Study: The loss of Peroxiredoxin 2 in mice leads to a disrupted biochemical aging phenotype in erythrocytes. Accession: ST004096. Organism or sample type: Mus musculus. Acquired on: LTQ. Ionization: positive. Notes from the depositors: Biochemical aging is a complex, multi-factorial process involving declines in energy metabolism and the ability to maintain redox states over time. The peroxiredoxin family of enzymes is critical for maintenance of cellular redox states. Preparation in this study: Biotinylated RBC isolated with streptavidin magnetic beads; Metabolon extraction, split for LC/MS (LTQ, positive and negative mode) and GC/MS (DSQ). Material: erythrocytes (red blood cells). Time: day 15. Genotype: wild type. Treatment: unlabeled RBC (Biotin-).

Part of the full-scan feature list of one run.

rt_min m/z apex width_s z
5.67 435.8 5.4e4 5 1
5.67 329.4 5.3e4 2 -
5.67 434.7 4.5e4 2 -
5.67 313.1 4.0e4 2 -
5.67 350.3 3.6e4 2 -
5.67 501.6 3.1e4 3 -
5.67 379.4 3.1e4 5 -
5.67 718.3 2.9e4 4 -
5.67 373.3 2.8e4 5 -
5.67 335.3 2.8e4 2 -
5.67 502.3 2.7e4 2 -
5.67 850.6 2.5e4 5 1
5.67 479.4 2.2e4 5 -
5.67 769.5 2.2e4 4 -
5.67 255.2 2.0e4 14 -
5.67 775.5 2.0e4 6 -
5.67 288.1 1.7e4 13 -
5.67 720.3 1.5e4 4 -
5.67 613.5 1.4e4 4 -
5.67 600.5 1.1e4 4 -
5.67 467.4 1.1e4 8 -
5.67 411.6 6.2e4 3 -
5.67 546.4 6.1e4 2 -
5.67 863.6 4.4e4 4 -
5.67 678.4 4.2e4 4 1
5.67 866.6 4.2e4 3 -
5.67 282.3 3.9e4 4 -
5.67 378.4 3.7e4 5 -
5.67 670.7 3.6e4 5 -
5.67 492.2 3.4e4 3 1
5.67 737.8 2.9e4 4 1
5.67 903.5 2.8e4 2 -
5.67 351.4 2.6e4 7 -
5.67 671.7 2.5e4 5 -
5.67 647.5 2.5e4 4 -
5.67 799.5 2.3e4 6 -
5.67 641.6 2.2e4 3 -
5.67 635.4 2.0e4 2 -
5.67 910.4 2.0e4 4 -
5.67 902.2 1.9e4 6 -
5.67 342.2 1.8e4 6 -
5.67 519.3 1.6e4 3 -
5.67 515.2 1.5e4 3 -
5.67 643.7 1.5e4 6 -
5.67 865.6 1.3e4 3 -
5.67 884.8 1.2e4 3 1
5.67 448.4 1.1e4 5 -
5.67 535.4 8.9e3 6 -
5.68 770.5 6.0e4 4 1
5.68 786.6 4.1e4 5 -
5.68 558.2 4.1e4 2 -
5.68 872.5 3.3e4 2 -
5.68 847.6 3.1e4 3 1
5.68 701.6 2.5e4 3 1
5.68 372.2 2.5e4 4 -
5.68 862.5 2.4e4 6 -
5.68 491.3 2.3e4 6 -
5.68 400.3 2.2e4 3 -
5.68 374.3 2.0e4 7 -
5.68 667.6 1.9e4 5 1
5.68 189.2 1.2e4 17 -
5.68 921.6 1.1e4 2 -
5.68 593.4 9.8e3 4 -
5.68 749.3 9.6e3 5 -
5.69 772.6 6.0e4 3 1
5.69 831.6 5.6e4 4 -
5.69 728.5 5.5e4 5 -
5.69 721.7 5.1e4 4 -
5.69 530.3 3.9e4 2 -
5.69 768.5 3.6e4 5 -
5.69 759.6 3.5e4 4 -
5.69 686.6 3.3e4 3 -
5.69 825.7 2.5e4 5 -
5.69 868.5 2.4e4 4 1
5.69 481.4 2.3e4 3 -
5.69 533.6 2.0e4 6 -
5.69 916.5 1.8e4 2 -
5.69 699.6 1.8e4 10 -
5.69 437.4 1.6e4 4 -
5.69 852.5 1.5e4 11 -
5.69 488.5 1.4e4 8 -
5.69 518.5 1.3e4 4 -
5.69 879.7 1.3e4 4 -
5.69 610.6 1.1e4 3 -
5.69 766.4 5.8e4 4 1
5.69 821.6 5.4e4 5 -
5.69 412.0 4.3e4 2 -
5.69 787.5 3.9e4 5 -
5.69 858.5 3.8e4 5 1
5.69 802.5 3.7e4 4 -
5.69 880.5 3.5e4 3 1
5.69 744.6 2.8e4 4 -
5.69 672.7 2.7e4 4 -
5.69 680.5 2.4e4 4 -
5.69 874.5 2.4e4 4 -
5.69 867.6 2.2e4 7 -
5.69 644.5 2.2e4 4 -
5.69 572.4 2.1e4 3 -
5.69 923.6 2.0e4 2 -
5.69 691.5 1.9e4 2 -
